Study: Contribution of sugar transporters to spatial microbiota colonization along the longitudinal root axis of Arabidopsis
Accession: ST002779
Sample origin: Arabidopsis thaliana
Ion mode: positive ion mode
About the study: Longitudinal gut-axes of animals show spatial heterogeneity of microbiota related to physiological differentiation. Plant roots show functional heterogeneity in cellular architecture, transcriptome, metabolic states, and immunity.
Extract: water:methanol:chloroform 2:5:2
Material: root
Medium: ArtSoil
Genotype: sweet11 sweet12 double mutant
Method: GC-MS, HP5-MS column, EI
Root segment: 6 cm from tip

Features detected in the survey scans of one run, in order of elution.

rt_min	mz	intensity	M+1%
16.92	135.1	3.2e3	-
16.92	94.1	3.0e3	-
16.92	335.2	2.8e3	31
16.92	121.0	2.7e3	-
16.92	163.0	1.8e3	-
16.92	136.0	1.6e3	-
16.92	116.0	1.4e3	-
16.92	129.0	5.7e3	-
16.92	122.0	1.8e3	-
16.93	185.0	1.3e3	-
16.93	145.0	3.2e3	-
16.93	199.0	1.9e3	-
16.94	339.2	6.0e3	30
16.94	98.0	1.6e3	-
16.96	221.0	1.2e3	-
16.96	217.1	3.8e3	-
16.96	262.0	1.5e3	-
16.96	114.0	9.2e2	-
16.97	394.1	1.2e3	-
16.97	305.1	1.2e3	-
16.97	364.1	1.7e3	37
16.97	189.0	1.4e3	-
16.97	393.2	9.4e2	-
16.97	114.0	9.2e2	-
16.98	171.1	2.1e3	-
16.99	372.1	4.0e3	41
17.05	219.0	1.2e3	-
17.05	173.1	4.8e3	-
17.05	199.1	4.7e3	-
17.05	82.0	4.0e3	-
17.05	167.1	2.1e3	-
17.05	267.0	1.4e3	-
17.05	90.0	1.4e3	-
17.05	158.0	1.2e3	-
17.05	114.1	1.1e3	-
17.05	188.1	7.1e3	-
17.05	99.1	7.0e3	-
17.05	112.1	6.3e3	-
17.05	93.0	5.3e3	-
17.05	121.1	5.1e3	-
